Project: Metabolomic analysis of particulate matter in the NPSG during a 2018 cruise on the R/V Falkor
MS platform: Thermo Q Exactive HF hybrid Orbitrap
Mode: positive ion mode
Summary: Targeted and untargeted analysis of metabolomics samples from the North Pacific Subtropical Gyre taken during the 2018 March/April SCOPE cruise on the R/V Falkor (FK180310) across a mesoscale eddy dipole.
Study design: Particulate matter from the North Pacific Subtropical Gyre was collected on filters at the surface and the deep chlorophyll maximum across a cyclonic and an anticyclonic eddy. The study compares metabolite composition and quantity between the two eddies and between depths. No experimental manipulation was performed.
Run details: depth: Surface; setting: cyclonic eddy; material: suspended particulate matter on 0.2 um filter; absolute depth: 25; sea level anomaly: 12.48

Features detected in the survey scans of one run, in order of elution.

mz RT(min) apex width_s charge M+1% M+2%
160.013 10.29 4.8e4 17 - - -
376.197 10.29 4.2e4 16 - - -
275.149 10.29 3.7e4 6 - - -
99.081 10.31 1.2e5 212 - - -
122.547 10.31 5.8e4 8 - - -
334.223 10.31 5.3e4 145 - - -
172.133 10.31 4.2e4 28 - - -
177.994 10.32 1.0e5 22 - - -
182.024 10.34 5.7e4 50 - - -
139.035 10.34 5.2e4 18 - - -
118.062 10.35 1.8e5 11 - - -
203.114 10.35 8.4e4 12 - - -
179.028 10.37 1.2e5 20 - - -
214.067 10.37 9.3e4 10 - - -
271.116 10.37 6.2e4 77 - - -
254.030 10.37 5.4e4 15 - - -
117.066 10.37 5.2e4 19 - - -
228.160 10.37 4.3e4 18 - - -
221.089 10.39 2.1e5 13 - - -
326.020 10.39 1.1e5 18 - - -
237.018 10.39 9.9e4 24 - - -
234.077 10.39 8.1e4 9 - - -
169.134 10.39 7.0e4 223 - - -
266.124 10.39 6.3e4 15 - - -
157.046 10.39 6.2e4 15 - - -
329.158 10.39 5.6e4 57 - - -
253.013 10.39 5.4e4 7 - - -
198.073 10.39 5.3e4 6 - - -
236.049 10.39 5.2e4 9 - - -
285.133 10.39 4.5e4 67 - - -
338.182 10.39 4.3e4 8 - - -
418.244 10.39 4.3e4 21 - - -
294.040 10.39 4.3e4 6 - - -
236.149 10.39 4.1e4 23 - - -
166.144 10.39 3.8e4 16 - - -
145.061 10.40 4.9e4 16 - - -
112.087 10.42 3.9e4 6 - - -
324.202 10.43 1.1e5 202 - - -
349.075 10.43 7.1e4 27 - - -
196.040 10.43 6.2e4 13 - - -
